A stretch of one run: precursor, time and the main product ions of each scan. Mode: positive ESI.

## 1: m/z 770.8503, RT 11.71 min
Peak m/z  int
227.0625  100.0
431.1237  74.5
499.1438  74.1
363.1025  69.4
635.1821  47.0
567.1647  44.7
159.0436  28.4
768.5970  14.3
295.0817  14.1
522.8545  13.7
569.1721  13.3
766.9004  13.1
500.1329  12.8
703.2047  12.8
768.9622  12.6
701.7258  12.4
470.1510  11.8
266.0938  11.0
727.0975  10.3
369.3880  10.1
419.9472  10.1
661.7625  10.1
732.8470  9.9
147.1086  9.7
228.0650  9.7
721.3224  9.7
299.1470  9.3
272.1281  9.1

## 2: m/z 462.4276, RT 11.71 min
Peak m/z  int
159.0387  100.0
227.0558  56.8
393.4011  32.9
406.3842  32.9
421.4498  32.9
221.2564  31.5
248.2568  31.5
338.3293  28.8
377.1221  28.8
385.4286  28.8
149.0951  28.1
437.4388  28.1
391.4117  26.7
417.4258  26.7
257.2637  26.0
382.4135  26.0
446.6802  26.0
385.3935  25.3
394.3987  24.0

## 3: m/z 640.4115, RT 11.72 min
Peak m/z  int
570.6208  100.0
569.5858  95.1
122.1591  92.6
431.1180  82.7
637.7668  72.8
473.3454  69.1
560.5588  67.9
227.0624  66.6
417.4610  66.6
359.3790  64.2
229.1880  63.0
159.0404  60.5
369.2446  60.5
504.6801  60.5
637.1636  60.5
491.3530  59.3
291.2973  58.0
201.0538  56.8
637.5004  56.8
331.3392  55.6
392.1761  55.6
522.8454  55.6
553.5582  55.6
575.7233  55.6
119.1113  54.3
213.2145  54.3
301.3339  54.3
369.1278  54.3

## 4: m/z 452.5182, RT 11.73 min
Peak m/z  int
452.5224  100.0
289.3386  40.7
300.9901  40.7
217.0289  39.0
285.2121  39.0
449.4056  35.8
273.1554  34.1
266.0873  33.3
249.1784  32.5
269.2673  32.5
381.9911  30.9
445.4373  30.9
297.3473  30.1
449.9865  30.1
267.3141  29.3
302.2728  29.3
317.7711  29.3
372.8795  29.3

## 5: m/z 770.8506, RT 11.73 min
Peak m/z  int
227.0597  100.0
431.1191  70.4
159.0412  48.1
499.1410  33.8
295.0798  23.7
363.1000  19.3
567.1638  18.1
470.1455  17.0
635.1689  13.9
767.8911  13.0
105.1234  12.8
351.2942  12.6
494.5103  12.0
402.1240  11.8
481.7472  10.9
130.0623  10.3
160.0416  10.3
217.0235  10.3
235.2489  10.3
463.4937  10.3
485.5428  10.3
231.1588  10.1
313.3297  9.9
500.1505  9.9
419.5084  9.5
768.9744  9.5
539.6673  9.2
266.0853  8.8

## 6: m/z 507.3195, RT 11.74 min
Peak m/z  int
469.5563  100.0
130.0555  66.4
441.5110  64.8
505.7685  54.9
437.4503  53.3
198.0717  50.0
504.7568  46.7
505.5693  45.1
440.3556  41.0
504.5700  41.0
172.1438  40.2
219.0234  39.3
291.1805  39.3
369.1345  39.3
376.3781  37.7
439.3526  37.7
381.3688  36.9
421.4147  36.9
504.5208  35.2
315.3099  34.4
484.5564  34.4
158.9806  32.8
361.3685  32.8
431.1183  32.8
459.4458  32.8
433.4319  32.0
505.0486  32.0
264.2570  31.2

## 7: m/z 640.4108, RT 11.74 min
Peak m/z  int
570.5961  100.0
363.1064  88.2
569.5870  84.7
130.0532  81.2
159.0486  71.8
632.2351  65.9
554.2578  61.2
577.8763  57.7
266.0867  56.5
230.2306  55.3
244.0702  55.3
627.8081  54.1
198.0689  52.9
424.7477  52.9
438.0777  51.8
476.4444  51.8
505.1844  51.8
584.1237  51.8
638.8344  50.6
227.2379  49.4
439.4538  49.4
170.1411  48.3
402.1353  48.3
475.4412  48.3
637.7101  48.3
524.0721  47.1
553.5667  47.1
637.7534  47.1

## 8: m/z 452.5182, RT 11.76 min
Peak m/z  int
450.5328  100.0
149.0992  61.6
452.5187  58.1
385.3837  57.0
159.0409  55.8
269.2249  54.7
239.2182  53.5
377.4024  53.5
155.1388  51.2
315.1825  51.2
235.2324  50.0
227.0580  47.7
355.2417  47.7
407.6793  46.5
321.0301  45.4
116.1034  44.2
130.0487  41.9
383.3620  41.9
387.1403  41.9
181.2110  40.7
393.4208  40.7
413.4580  32.6

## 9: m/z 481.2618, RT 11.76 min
Peak m/z  int
441.5124  100.0
464.7505  55.3
385.4579  36.5
170.1386  35.9
478.5124  35.3
442.5156  32.9
391.0474  31.2
227.0477  30.0
443.5280  30.0
421.4026  27.1
209.1403  26.5
311.0365  26.5
329.4089  25.9
168.9924  25.3
173.0645  25.3
479.6719  25.3
277.0815  22.9
479.7276  22.3
461.2296  21.8
244.0517  20.6
359.2979  20.6
479.4670  16.5
478.7567  14.1

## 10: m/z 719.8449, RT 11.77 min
Peak m/z  int
499.4815  100.0
611.6627  86.4
419.4776  68.7
227.0632  62.0
431.1213  30.2
159.0373  23.8
357.4099  22.9
612.6596  22.6
363.0982  22.0
718.1428  21.2
500.4917  20.3
717.1593  20.0
701.8784  18.0
702.8436  17.7
448.1227  15.9
307.3751  15.4
132.0198  14.8
193.1329  14.8
573.6397  14.5
147.0522  14.2
244.0583  14.2
264.1148  13.9
351.2906  13.9
606.1858  13.9
650.7772  13.9
385.3602  13.6
172.1961  13.3
380.1023  13.0

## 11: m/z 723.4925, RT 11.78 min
Peak m/z  int
499.4838  100.0
611.6599  49.3
500.4848  42.6
685.7628  32.5
419.4814  26.7
686.7505  24.7
420.4797  21.8
612.6603  19.7
720.1749  10.8
159.0415  10.5
266.0879  10.4
721.1534  9.2
227.0587  8.6
613.6737  8.6
413.3400  8.5
217.0265  7.8
721.8619  7.8
419.4285  7.5
346.9057  6.9
419.1257  6.7
514.6682  6.6
447.0905  6.4
312.1542  6.3
657.4750  6.2
329.3513  6.0
475.1727  6.0
657.6959  6.0
422.4947  5.9

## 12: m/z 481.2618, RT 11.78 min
Peak m/z  int
441.5117  100.0
442.5126  20.9
347.3062  18.8
419.4518  18.8
160.1929  17.3
409.4863  17.3
435.0543  17.0
413.4233  16.2
479.4705  16.2
176.0365  15.9
230.0436  15.9
413.4719  15.9
247.2186  15.5
139.1423  15.2
259.1242  15.2
176.1501  14.8
315.3170  14.8
245.2662  14.4
276.2671  14.4
295.0795  14.4
416.9644  14.4
198.0720  14.1
397.3834  14.1
281.1457  13.7
175.0185  12.6
479.7312  12.6

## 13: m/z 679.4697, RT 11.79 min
Peak m/z  int
227.0596  100.0
455.4363  88.0
375.4291  81.1
677.7682  74.2
677.8110  66.7
613.6385  53.5
271.1000  42.8
567.6117  42.1
448.1334  36.5
257.2274  35.9
144.1507  34.6
663.7570  34.6
263.2906  31.4
510.1035  31.4
640.7636  31.4
266.0809  30.8
612.8259  30.8
215.1918  30.2
543.2161  30.2
269.0651  29.6
297.2755  29.6
261.1695  28.9
509.1823  28.9
244.0465  28.3
281.1924  28.3
461.1572  28.3
226.2340  27.7
473.1454  27.7

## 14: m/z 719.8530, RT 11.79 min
Peak m/z  int
499.4816  100.0
611.6570  46.7
419.4776  38.0
500.4868  21.3
351.2887  14.6
589.6870  13.4
227.0614  12.4
612.6661  10.5
401.4558  9.3
701.8474  9.0
338.3204  8.6
448.1292  8.2
108.0169  7.9
172.1936  7.8
448.0255  7.6
614.6950  7.5
315.3629  7.2
611.7372  7.2
716.8124  7.2
380.1068  7.1
481.4550  7.1
165.0977  7.0
381.3848  6.8
485.4556  6.8
441.5265  6.6
567.1599  6.6
657.6761  6.6
165.1744  6.4

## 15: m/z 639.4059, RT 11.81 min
Peak m/z  int
569.5740  100.0
570.5802  87.0
228.0659  77.0
637.7737  60.0
637.8336  59.0
231.0378  54.0
272.3269  51.0
418.4612  51.0
571.6149  47.0
601.8948  46.0
439.3453  45.0
558.5403  45.0
108.0168  44.0
159.0384  44.0
607.1859  44.0
297.0865  42.0
364.1088  42.0
201.0526  41.0
432.1257  41.0
130.0419  40.0
365.0980  40.0
558.7614  40.0
189.1723  38.0
210.1289  38.0
363.1115  38.0
435.1287  38.0
532.2108  38.0
637.0292  38.0

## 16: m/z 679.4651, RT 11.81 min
Peak m/z  int
455.4385  100.0
456.4437  57.1
551.5915  52.3
227.0575  48.1
663.7621  42.0
677.8051  40.1
567.6056  38.2
613.6435  38.2
664.7759  36.8
495.4992  35.8
375.4272  34.0
503.3098  32.1
608.6844  31.6
496.5039  29.7
326.2262  28.3
359.4223  27.4
498.5070  27.4
617.6246  25.9
235.2384  25.5
153.1664  25.0
271.1181  24.5
159.0395  24.1
305.3471  24.1
497.5144  23.6
204.1838  22.6
215.2529  22.6
170.1723  22.2
195.1493  22.2

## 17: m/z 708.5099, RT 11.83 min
Peak m/z  int
495.3851  100.0
551.4606  55.7
663.6133  50.1
664.6160  31.0
607.5385  30.5
552.4641  28.0
496.3832  27.4
608.5451  11.7
439.3061  10.6
158.9998  10.5
639.5708  10.5
497.3917  9.4
665.6176  8.7
440.3074  8.6
705.9524  8.5
705.7373  7.5
371.2778  7.4
227.0081  7.0
553.4629  7.0
384.2393  6.6
705.6638  6.1
266.0238  6.0
509.9631  5.6
363.0171  5.5
301.0425  5.2
499.0234  5.1
633.3407  5.1
429.6939  5.0

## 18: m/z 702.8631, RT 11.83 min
Peak m/z  int
227.0060  100.0
431.0172  71.9
499.0207  39.5
159.0023  37.3
363.0106  27.1
699.5786  19.2
495.3954  17.6
699.6758  16.8
663.6139  16.6
432.0283  15.4
567.0241  15.0
295.0097  14.8
402.0365  13.2
607.5336  11.7
621.5543  11.7
428.0121  10.7
551.4567  10.7
495.4771  10.3
177.0123  10.1
420.4442  10.1
320.9463  9.9
507.2697  9.9
691.2985  9.9
498.9789  9.7
325.3004  9.5
669.6320  9.5
700.1587  9.5
683.5696  9.3

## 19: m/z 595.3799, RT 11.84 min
Peak m/z  int
525.4117  100.0
227.0049  76.7
592.7799  75.9
593.6142  62.1
547.3941  53.4
242.2986  52.6
563.4934  51.7
526.4156  47.4
484.1515  45.7
592.4708  44.0
539.4135  43.1
171.1040  42.3
173.1199  42.3
395.0140  42.3
431.0028  42.3
592.8245  42.3
593.7263  42.3
242.1282  41.4
461.1063  41.4
152.1756  40.5
287.1001  40.5
309.2760  40.5
593.6711  40.5
122.1292  39.7
364.0151  39.7
282.3444  38.8
363.0208  38.8
593.4821  38.8

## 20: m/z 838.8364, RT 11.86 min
Peak m/z  int
173.0780  100.0
226.9523  77.9
566.8868  26.4
702.8632  24.8
634.8784  19.9
227.9525  18.8
430.9117  14.5
498.8983  13.1
770.8519  11.8
174.0806  10.2
362.9220  9.7
158.9629  9.6
522.5925  9.1
686.4167  8.0
191.1042  6.7
295.9541  6.5
407.1951  6.2
176.1414  6.1
175.1227  5.8
835.5058  5.8
173.1126  5.7
704.8566  5.7
437.1481  5.6
771.4935  5.6
685.4424  5.5
359.0619  5.4
448.9065  5.4
592.7943  5.3

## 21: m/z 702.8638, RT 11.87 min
Peak m/z  int
226.9520  100.0
430.9119  66.5
495.2666  50.6
362.9270  37.9
566.8892  35.0
663.4554  30.0
551.3298  26.9
158.9646  26.2
498.9017  25.0
439.2022  17.7
363.9303  16.2
698.9808  15.8
499.9271  14.2
699.5275  13.7
247.2159  13.1
228.9561  12.9
159.9701  12.3
685.4407  12.3
657.5325  12.1
431.9146  11.9
307.0969  11.7
253.0642  11.0
700.5252  10.6
265.9673  10.4
596.4049  10.4
90.9776  10.0
239.0915  10.0
263.9787  10.0

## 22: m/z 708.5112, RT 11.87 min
Peak m/z  int
708.5110  100.0
663.4536  90.7
495.2655  81.5
664.4580  44.4
551.3292  34.4
496.2675  21.2
439.2037  19.6
607.3903  18.7
552.3326  12.4
665.4575  10.0
608.3913  8.7
440.2068  7.2
226.9544  4.6
553.3387  4.1
497.2687  3.9

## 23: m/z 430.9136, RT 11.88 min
Peak m/z  int
226.9520  100.0
158.9630  22.8
227.9576  11.7
294.9434  11.7
415.2475  10.3
429.3169  9.2
382.1272  8.0
429.2769  7.7
311.3087  7.2
320.8620  6.7
343.1722  6.7
410.4261  6.7
317.1155  6.4
129.9819  6.2
249.1848  6.2
362.9299  5.9
282.3100  5.8
259.0960  5.5
429.1722  5.5
428.3767  4.2
429.2573  4.2

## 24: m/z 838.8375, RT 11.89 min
Peak m/z  int
173.0777  100.0
226.9517  57.8
430.9155  18.6
174.0813  17.6
702.8541  14.2
634.8755  13.0
362.9261  11.4
770.8581  10.7
176.1419  10.2
158.9635  8.8
510.3443  7.9
566.8917  7.9
158.1136  7.1
703.4538  7.1
703.8817  6.8
379.9051  6.4
685.4323  5.9
254.1321  5.5
567.8967  5.5
686.4412  5.5
771.4749  5.5
495.5798  5.3
134.0913  5.1
129.9887  4.9
179.1144  4.9
292.2032  4.9
178.1669  4.8
426.4616  4.8

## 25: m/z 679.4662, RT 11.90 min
Peak m/z  int
663.4522  100.0
679.4685  77.5
495.2656  74.8
455.2178  64.8
664.4533  54.3
496.2682  40.6
551.3278  39.4
552.3328  28.6
439.2037  28.4
607.3868  24.8
375.2498  23.0
567.3463  20.8
665.4567  20.0
456.2196  14.7
497.2719  11.2
383.1423  9.9
376.2574  9.3
440.2021  8.4
553.3427  7.0
568.3487  6.1
677.5000  6.1
307.1125  5.6
327.0863  4.7
146.9786  4.4
608.3879  4.3

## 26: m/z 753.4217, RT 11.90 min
Peak m/z  int
685.4363  100.0
686.4390  54.6
94.0659  17.6
687.4399  12.9
226.9483  10.6
750.5032  10.3
751.5079  6.9
751.4614  6.8
753.4126  6.2
439.2057  5.9
418.7293  5.8
419.2580  5.8
584.4675  5.8
319.2419  5.6
685.6748  5.1
430.9136  5.0
216.9137  4.9
207.0929  4.9
424.7603  4.9
421.2292  4.7
685.5976  4.7
583.5169  4.6
671.3367  4.6
686.2752  4.6
691.4240  4.5
685.2328  4.4
343.1279  4.3
424.2654  4.3

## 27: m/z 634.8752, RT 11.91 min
Peak m/z  int
226.9524  100.0
362.9262  65.2
430.9138  41.9
158.9634  39.0
498.8950  21.3
566.8939  15.5
158.9812  14.4
363.9312  12.8
569.3288  12.6
482.2547  9.9
483.7725  9.9
631.3621  9.9
177.1181  9.6
412.3635  9.4
570.3425  9.4
184.8907  9.2
569.4351  9.2
135.0748  8.8
568.4571  8.8
408.4084  8.5
632.4932  8.5
301.1740  8.3
498.9303  8.3
509.1982  7.9
574.4421  7.9
90.9775  7.8
134.9985  7.8
273.1725  7.8

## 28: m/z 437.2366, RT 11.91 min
Peak m/z  int
437.2355  100.0
434.2789  12.8
435.2286  8.9
378.9939  8.0
371.1689  7.7
102.9923  7.4
282.3167  7.3
184.8961  6.8
145.9629  6.5
267.1698  6.4
273.1002  6.2
232.9791  6.1
320.8512  6.1
321.8680  5.9
435.2966  5.6
301.1913  5.3
434.2066  5.2

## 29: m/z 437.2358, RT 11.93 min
Peak m/z  int
437.2366  100.0
434.2870  9.2
435.2932  7.0
300.9826  5.9
251.1329  5.7
402.2135  5.5
302.9723  5.4
270.8876  5.2
290.9656  5.1
228.9561  4.9
370.0579  4.9
220.0700  4.6
226.9489  4.6
358.1452  4.6
394.9859  4.6
434.1977  4.6
435.3242  4.6
162.0507  4.5
368.9485  4.5
435.2174  4.5
372.1748  3.8
371.1594  3.4

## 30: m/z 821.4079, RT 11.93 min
Peak m/z  int
685.4347  100.0
686.4394  42.7
687.4374  21.7
226.9519  18.8
817.5239  18.7
162.1302  13.8
488.3440  11.2
164.1425  10.8
421.2123  10.8
755.4471  10.4
158.1824  10.2
147.1046  10.0
158.1575  10.0
159.1527  10.0
490.9158  10.0
160.0780  9.6
491.2549  9.6
819.4855  9.6
239.0848  9.4
157.0858  9.2
282.8048  9.0
311.9344  9.0
624.8372  9.0
159.0975  8.8
798.3907  8.7
243.9245  8.5
569.7193  8.5
702.8749  8.5

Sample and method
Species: Cyanobacteria
Instrument: maXis
Preparation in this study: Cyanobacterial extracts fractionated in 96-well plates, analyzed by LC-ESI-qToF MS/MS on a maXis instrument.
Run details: method: LC-ESI-qToF MS/MS, maXis
Study: Cyanobacteria
Accession: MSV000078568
